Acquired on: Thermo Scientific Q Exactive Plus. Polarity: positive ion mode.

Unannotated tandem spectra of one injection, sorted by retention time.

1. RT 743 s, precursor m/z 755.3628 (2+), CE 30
302.0788:100 193.0496:91 133.0859:75 149.0235:65 206.0576:51 237.0759:34 110.0363:32 621.1606:29 302.5806:29 385.0918:28 177.1121:28 577.1341:23 184.0443:20 429.1181:16 280.0654:13 281.1021:12 221.1387:11 206.5592:11 665.1874:10 737.8466:10 746.8517:10 738.3471:9

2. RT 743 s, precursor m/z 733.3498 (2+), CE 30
302.0787:100 193.0496:96 133.0859:71 149.0235:60 206.0576:56 237.0759:38 110.0363:33 621.1603:30 385.0917:28 177.1122:27 302.5804:23 577.1338:23 184.0443:22 429.1186:17 715.8342:14 280.0655:11 716.3330:11 281.1021:10 221.1387:10 206.5592:10 665.1849:9 117.0910:8

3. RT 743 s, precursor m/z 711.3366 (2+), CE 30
193.0495:100 302.0787:97 133.0859:78 149.0234:58 206.0576:55 237.0759:45 621.1597:38 110.0362:34 385.0919:33 177.1122:29 577.1342:26 693.8193:23 302.5805:23 429.1181:21 184.0442:21 694.3199:15 221.1385:14 784.4895:12 281.1020:12 206.5592:12 665.1862:11 605.7677:11

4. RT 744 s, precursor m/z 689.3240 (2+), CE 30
302.0786:100 193.0495:90 133.0858:63 149.0234:59 206.0574:57 237.0757:37 110.0362:30 385.0917:29 302.5802:26 184.0441:23 177.1120:23 621.1600:21 577.1340:19 429.1178:16 671.8059:14 280.0653:13 281.1016:11 206.5591:10 583.7543:9 221.1386:9 117.0909:9 672.3060:9

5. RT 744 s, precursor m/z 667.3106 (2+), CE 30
193.0494:100 302.0785:91 133.0858:61 149.0233:61 206.0574:55 237.0757:41 385.0913:34 110.0362:32 302.5802:25 177.1120:22 621.1600:21 184.0440:21 429.1176:20 577.1335:19 649.7939:13 280.0652:13 553.7746:11 281.1020:10 206.5592:9 650.2938:8 583.7541:8 221.1385:7

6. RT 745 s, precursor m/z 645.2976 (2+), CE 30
302.0785:100 89.0597:58 193.0494:57 206.0575:42 133.0858:42 149.0233:35 302.5803:24 237.0757:21 110.0362:18 385.0915:17 177.1121:15 184.0443:13 280.0652:12 517.7151:11 539.7281:10 577.1339:10 429.1180:10 621.1609:10 561.7421:8 495.7011:7 206.5591:7 281.1014:7

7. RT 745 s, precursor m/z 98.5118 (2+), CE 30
81.0701:100 57.9354:77 68.6124:48 79.0546:29 113.9636:27 87.0043:25 72.9375:24 70.0657:15 131.9745:14 90.9477:12 115.9640:11 113.5733:11 88.0042:11 196.5292:11 194.3063:10

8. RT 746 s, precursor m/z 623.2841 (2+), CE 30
302.0785:100 89.0597:49 193.0495:44 133.0858:37 149.0233:31 206.0574:30 302.5803:25 237.0757:14 110.0361:14 517.7145:13 385.0913:13 177.1119:12 280.0650:11 184.0440:10 495.7024:10 577.1335:9 87.0441:9 473.6886:8 487.1887:7 465.1755:7 579.1393:7 539.7279:6

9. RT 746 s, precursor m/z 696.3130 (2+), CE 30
133.0858:100 193.0494:79 302.0785:76 206.0574:71 149.0234:50 110.0362:49 177.1121:48 237.0756:30 184.0442:30 101.0597:24 103.0389:23 302.5802:22 385.0919:21 221.1384:20 117.0909:18 398.0996:18 102.0676:17 206.5589:16 429.1172:14 281.1017:13 199.1253:12 131.0702:11

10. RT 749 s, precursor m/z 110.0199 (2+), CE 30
68.0139:100 97.4272:42 97.4216:26 139.0536:14 143.5752:14 51.2798:13 88.1201:13 54.1466:13 96.0160:13 51.2718:13 66.4266:12

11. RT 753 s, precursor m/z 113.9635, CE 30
68.4079:100 97.4255:61 58.6499:24 87.9431:23 87.2307:23

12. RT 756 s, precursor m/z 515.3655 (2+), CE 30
117.0910:100 89.0597:48 175.1329:34 133.0858:26 780.5313:19 722.4882:18 101.0597:18 87.0442:13 664.4470:11 177.1118:11 115.0753:10 838.5727:10 515.3640:9 233.1743:9 415.2537:8 193.0497:8 781.5298:8 723.4912:7 118.0943:7 206.0573:6 99.0801:6 110.0360:6

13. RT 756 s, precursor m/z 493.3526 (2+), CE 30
117.0910:100 89.0598:38 175.1328:36 133.0858:28 736.5062:23 87.0440:15 678.4621:15 737.5089:11 794.5465:11 475.3043:11 233.1751:10 101.0598:10 97.4241:10 115.0752:9 177.1118:9 99.0805:9 620.4213:8 165.0909:8 110.0364:7 679.4656:7 81.0703:7 381.3152:6

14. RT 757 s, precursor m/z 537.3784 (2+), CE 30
117.0910:100 89.0598:70 133.0858:40 175.1333:31 87.0441:26 766.5156:22 708.4738:20 824.5644:20 177.1122:18 193.0493:17 101.0597:17 206.0572:16 302.0779:16 110.0363:12 99.0805:11 115.0755:11 97.4236:10 882.6017:9 233.1755:9 459.2789:8 650.4314:8 221.1390:7

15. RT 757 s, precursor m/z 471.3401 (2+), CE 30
117.0910:100 89.0597:34 175.1328:31 133.0858:25 454.3320:22 692.4796:22 299.2585:15 634.4365:14 68.1323:14 750.5222:14 87.0441:14 233.1745:10 177.1118:9 453.3009:9 693.4829:9 95.0856:9 327.2006:8 115.0753:8 101.0598:8 81.0701:7 99.0801:7 145.1013:7

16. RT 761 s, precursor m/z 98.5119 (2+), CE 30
81.0701:100 57.9353:89 67.9281:79 87.0040:41 79.0547:30 113.9635:30 72.9376:29 70.0656:22 56.9427:21 96.0091:18 90.9476:16 115.9640:16 55.0549:13 106.5668:12 116.9716:12 135.3442:12 52.0353:12 83.0080:11 191.5731:11 88.0045:11 79.3421:11 79.7515:10

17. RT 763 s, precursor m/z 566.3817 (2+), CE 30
101.0597:100 89.0598:25 133.0859:17 117.0909:9 87.0442:8 177.1124:6 566.3842:6 206.0569:6 110.0365:5 193.0498:5 724.4669:5 840.5447:4 175.1327:4 782.5071:4 131.0700:3 898.5944:3 102.0630:3

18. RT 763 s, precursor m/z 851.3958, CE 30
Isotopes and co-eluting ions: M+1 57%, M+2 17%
437.1933:100 438.1967:13

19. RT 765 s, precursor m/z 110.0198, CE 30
68.6819:100 97.4230:49 62.8563:43 76.9819:40 97.4281:39 80.7878:33

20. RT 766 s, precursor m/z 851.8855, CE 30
437.1929:100 438.1964:19 89.0597:4

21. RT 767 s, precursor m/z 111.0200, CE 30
97.4271:100 50.0212:98 85.3578:91 52.1388:83 79.4233:79 63.3835:77 54.3569:77 63.9629:73

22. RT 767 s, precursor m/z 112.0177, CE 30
81.5575:100 70.6123:98

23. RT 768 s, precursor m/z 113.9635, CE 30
69.5686:100 97.4272:59 56.0745:54 82.3942:52 89.0995:48 109.2166:46 83.1975:45 52.1397:42

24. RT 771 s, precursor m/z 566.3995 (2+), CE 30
117.0909:100 89.0597:46 175.1329:31 133.0857:29 87.0441:25 101.0597:18 824.5591:18 766.5135:17 882.5959:17 233.1743:14 115.0754:12 206.0573:12 940.6368:11 177.1116:11 193.0495:10 883.6011:9 110.0362:8 708.4716:8 99.0802:8 825.5571:7 97.4270:6 131.0702:5

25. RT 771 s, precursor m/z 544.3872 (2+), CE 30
117.0910:100 101.0597:82 89.0598:37 175.1330:30 102.0630:23 133.0859:22 87.0442:19 780.5326:18 838.5732:18 722.4910:14 437.1928:12 896.6141:11 527.3706:11 115.0752:10 177.1120:9 233.1748:9 839.5770:8 118.0943:7 664.4508:6 103.0641:6 110.0364:6 99.0804:5

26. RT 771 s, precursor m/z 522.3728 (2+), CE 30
117.0910:100 175.1327:33 89.0598:28 794.5503:22 133.0860:20 736.5058:19 87.0443:15 678.4651:14 852.5880:12 233.1753:11 101.0597:10 184.0736:9 115.0753:8 737.5073:8 795.5534:7 118.0947:7 177.1118:6 437.1927:6 99.0804:6 853.5881:6 505.3500:6 620.4189:5

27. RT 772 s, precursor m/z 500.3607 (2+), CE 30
117.0910:100 89.0598:32 175.1328:30 87.0442:21 133.0858:20 750.5221:19 692.4794:17 233.1745:14 101.0595:13 808.5631:11 115.0751:9 751.5220:9 693.4816:8 128.0178:8 99.0801:8 126.0219:8 634.4338:7 118.0946:7 327.2024:6 177.1122:6 149.0236:6 193.0499:5

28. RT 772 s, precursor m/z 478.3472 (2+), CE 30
117.0909:100 175.1329:34 89.0597:24 706.4920:19 648.4531:18 87.0440:14 133.0857:14 306.2794:13 764.5349:12 233.1738:11 68.2426:9 101.0594:9 461.3254:9 115.0750:9 99.0803:8 165.0911:8 590.4097:7 283.1744:7 707.4979:6 765.5347:6 649.4530:6 291.2153:5

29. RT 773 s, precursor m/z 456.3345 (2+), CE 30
117.0909:100 101.0596:63 175.1328:28 102.0630:22 89.0596:18 662.4664:18 87.0442:16 233.1739:14 720.5077:13 133.0859:12 604.4246:12 68.0920:8 103.0641:8 239.1488:8 115.0753:8 99.0804:7 97.4254:7 546.3807:6 663.4681:5 447.8213:5 177.1124:5 118.0945:5

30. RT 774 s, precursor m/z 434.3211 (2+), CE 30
117.0909:100 175.1329:33 89.0596:23 67.8765:21 119.0856:19 676.4825:18 618.4396:17 233.1743:16 97.4247:12 135.1167:11 87.0442:11 85.0284:10 120.0888:10 93.0697:9 69.0703:8 135.0804:8 99.0803:8 560.3983:8 291.2166:8 416.3245:8 81.0701:7 195.1223:7

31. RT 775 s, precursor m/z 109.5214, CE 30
69.9939:100 85.1356:75 90.4908:60

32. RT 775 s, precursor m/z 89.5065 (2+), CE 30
113.9636:100 87.0041:87 131.9741:61 72.9375:26 98.5119:21 96.0092:20 154.9901:15 115.9640:12 108.9582:11 74.9980:11 86.5055:8 112.9667:6 88.0042:6 97.0094:6 55.9350:5 77.9989:5 75.4962:5 133.9744:5 116.9719:5 110.0200:4 71.9407:4 97.4267:4

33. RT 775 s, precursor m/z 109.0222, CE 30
69.0883:100 106.3681:67 61.5380:53 86.0906:48 76.4255:48

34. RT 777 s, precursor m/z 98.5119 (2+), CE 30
81.0702:100 57.9354:100 72.9377:50 56.9428:37 87.0042:36 79.0546:27 70.0656:27 90.9475:22 116.9717:19 113.9636:18 55.0549:18 131.9744:16 124.1884:14 115.2603:12 161.4359:12 86.2088:11 56.6306:11 116.0744:11 77.0854:11 67.7415:11 65.8913:10 72.4469:10

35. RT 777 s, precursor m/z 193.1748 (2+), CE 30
84.0809:100 170.1721:90 57.0705:28 170.6737:19 71.0860:12 86.0965:10 85.0841:5 190.6851:5 179.1772:4 92.0782:4 85.1013:4 154.1228:3

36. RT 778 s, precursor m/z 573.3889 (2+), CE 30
101.0597:100 89.0597:23 117.0910:19 133.0859:17 87.0441:11 110.0360:9 177.1122:7 256.2645:6 175.1329:6 193.0492:5 237.0755:5 854.5710:5 206.0570:5 796.5210:4 115.0750:4 102.0628:3 233.1753:3 149.0234:3

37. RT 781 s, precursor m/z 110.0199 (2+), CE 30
68.0526:100 97.4259:51 114.2138:16 162.9427:14 84.3817:14 71.7316:13 134.3766:13 129.8711:13 55.8146:12

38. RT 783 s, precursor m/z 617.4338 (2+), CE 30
117.0910:100 101.0597:71 89.0598:54 133.0860:41 87.0442:35 175.1329:33 177.1119:20 926.6227:18 193.0497:18 110.0362:17 984.6738:16 868.5840:14 115.0754:14 206.0570:12 810.5485:12 233.1747:11 237.0752:11 131.0702:9 149.0234:8 251.0918:8 281.1017:7 221.1386:7

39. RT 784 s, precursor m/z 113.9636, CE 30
69.5717:100 77.1639:65 56.6949:62 68.6315:58

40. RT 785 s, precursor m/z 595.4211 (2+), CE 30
117.0910:100 89.0598:44 87.0442:36 175.1330:35 133.0860:32 101.0598:18 882.6047:16 193.0491:16 237.0767:14 940.6422:14 824.5571:14 115.0755:12 233.1749:12 110.0364:11 177.1122:10 766.5156:10 206.0576:7 149.0232:7 998.6725:6 99.0805:6 883.5998:5 708.4727:5

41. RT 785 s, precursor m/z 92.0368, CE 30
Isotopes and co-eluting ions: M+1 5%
52.0189:100 89.0021:72 59.9308:21 70.4846:14 81.7357:10 51.8049:9 59.6150:8

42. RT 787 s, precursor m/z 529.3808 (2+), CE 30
117.0910:100 175.1328:32 89.0598:30 87.0442:27 256.2638:20 133.0859:17 750.5173:17 808.5628:16 233.1747:12 115.0755:11 101.0597:11 692.4818:10 99.0804:8 866.5974:8 809.5671:7 177.1124:7 327.2025:7 751.5221:6 634.4355:6 97.4257:5 867.5972:5 291.2170:4

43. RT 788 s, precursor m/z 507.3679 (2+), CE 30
117.0910:100 175.1330:34 87.0441:22 706.4948:19 89.0598:17 764.5360:16 233.1748:15 133.0860:13 822.5760:11 648.4534:10 115.0755:9 101.0596:8 99.0803:7 707.4963:7 765.5336:6 283.1755:6 195.0028:6 823.5832:6 291.2163:5 118.0945:5 507.3672:5 177.1123:4

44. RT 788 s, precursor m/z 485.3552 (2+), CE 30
117.0910:100 175.1330:38 87.0442:27 313.2739:25 89.0598:21 720.5127:18 133.0859:18 233.1751:15 662.4670:13 115.0754:12 67.8419:10 778.5554:10 101.0598:9 721.5132:7 239.1479:7 779.5532:6 118.0943:6 97.4264:6 291.2165:6 99.0804:5 604.4248:5 81.0700:4

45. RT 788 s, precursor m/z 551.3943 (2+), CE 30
117.0909:100 89.0597:48 175.1331:42 87.0442:38 133.0857:34 101.0596:23 193.0495:16 237.0756:16 115.0754:15 794.5426:14 852.5896:13 177.1123:12 233.1748:12 736.5011:10 910.6234:8 110.0362:8 97.4241:8 99.0805:7 131.0704:7 118.0940:7 101.0961:6 678.4645:6

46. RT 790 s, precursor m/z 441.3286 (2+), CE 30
117.0909:100 175.1324:37 233.1742:19 89.0597:17 87.0440:15 165.0911:14 632.4606:13 133.0857:12 151.0754:12 115.0753:11 690.4980:9 574.4161:8 99.0803:7 158.0927:6 101.0961:6 175.1186:6 191.1080:5 81.0700:5 151.0966:5 291.2157:5 123.1169:5 95.0854:5

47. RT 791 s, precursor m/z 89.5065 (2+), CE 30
113.9636:100 87.0040:84 131.9741:63 72.9375:26 96.0092:18 98.5119:18 154.9900:16 108.9582:12 115.9639:11 74.9979:8 86.5056:8 97.0096:7 112.9666:7 88.0040:6 55.9349:6 71.9406:5 75.4963:5 116.9717:4 133.9746:4 77.9991:4 110.0201:3

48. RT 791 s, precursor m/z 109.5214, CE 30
67.8581:100 97.4246:93 67.8540:88 93.2998:22 72.8538:22 67.7222:19 78.1144:19

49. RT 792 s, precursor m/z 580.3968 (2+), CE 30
101.0597:100 89.0598:22 117.0910:18 133.0859:14 87.0441:8 810.5422:7 110.0366:6 175.1331:6 868.5851:6 193.0496:6 115.0754:5 177.1124:5 752.4960:5 580.3924:4 102.0629:3 926.6240:3

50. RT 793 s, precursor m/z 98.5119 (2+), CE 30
67.8334:100 57.9354:88 81.0702:78 72.9376:50 90.9476:36 79.0546:29 56.9429:24 113.9639:23 116.9719:23 87.0042:16 88.0044:15 55.9349:15 98.5119:12 55.0549:12 115.5566:11 131.9738:11 55.9986:11 130.1943:11 62.4064:10 52.3860:10

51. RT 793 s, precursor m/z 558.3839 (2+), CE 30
101.0597:100 89.0597:15 117.0910:15 133.0860:9 824.5562:6 97.4245:5 175.1335:5 766.5217:5 708.4736:4 87.0442:4 558.3903:4 102.0629:4 177.1123:4 193.0498:3

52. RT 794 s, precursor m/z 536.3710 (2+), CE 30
101.0597:100 89.0598:16 117.0910:16 299.0618:14 133.0859:10 175.1329:6 780.5300:5 722.4894:5 102.0626:5 167.0555:4 87.0442:4 473.2733:4 177.1122:3

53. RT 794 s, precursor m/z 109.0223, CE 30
68.5073:100 97.4254:81 68.5113:47 54.5566:27 58.0359:26

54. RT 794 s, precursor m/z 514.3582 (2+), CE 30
101.0596:100 117.0910:13 89.0598:9 133.0858:6 736.5034:6 175.1334:5 102.0627:4 678.4623:4 151.0753:4 794.5493:3

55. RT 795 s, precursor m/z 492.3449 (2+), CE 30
101.0596:100 117.0908:12 89.0597:8 133.0858:7 692.4801:6 750.5181:5 175.1327:5 102.0627:4 634.4366:4

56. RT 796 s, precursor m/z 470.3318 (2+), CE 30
101.0596:100 117.0908:11 89.0597:8 151.0754:7 175.1326:6 409.3077:6 67.8044:5 133.0856:5 648.4517:5 102.0632:4 203.1068:4 81.0701:3

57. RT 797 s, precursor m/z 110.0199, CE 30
97.4238:100 78.8655:91

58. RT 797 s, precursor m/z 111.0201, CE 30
83.8033:100 58.9157:100 101.9595:95 69.0428:92 84.8525:91 56.0945:81 52.7078:75

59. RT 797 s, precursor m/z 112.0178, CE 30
67.8337:100 97.4258:60 62.9821:15 62.9245:14 98.0786:14 68.1855:14 91.1943:13

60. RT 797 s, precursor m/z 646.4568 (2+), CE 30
117.0910:100 646.4620:41 175.1329:40 133.0859:40 110.0362:24 101.0597:20 193.0496:16 233.1750:16 177.1123:16 984.6669:14 115.0754:14 926.6252:14 868.5861:12 206.0574:10 1042.7104:10 118.0945:10 149.0233:8 629.4360:6 99.0804:6 237.0757:6 810.5430:6 985.6687:6

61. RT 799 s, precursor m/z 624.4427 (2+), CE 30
117.0910:100 89.0598:49 133.0859:39 87.0443:37 175.1330:36 101.0598:22 940.6384:19 882.6011:17 110.0362:16 115.0753:15 233.1750:15 193.0498:15 998.6854:14 177.1125:13 824.5565:13 206.0582:10 941.6405:8 999.6907:7 766.5172:6 624.4457:6 1056.7312:6 99.0803:6

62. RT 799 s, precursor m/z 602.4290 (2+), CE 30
117.0910:100 175.1330:41 89.0598:40 87.0441:31 133.0859:28 101.0597:18 896.6141:16 838.5756:15 954.6580:15 233.1747:15 115.0752:11 602.4310:11 780.5294:10 110.0364:10 177.1124:8 897.6107:8 99.0804:7 193.0497:7 722.4890:6 1012.7031:6 839.5761:6 955.6612:5

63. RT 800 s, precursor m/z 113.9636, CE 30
69.5711:100 65.7861:59 74.9238:59 79.0681:52 66.6847:52
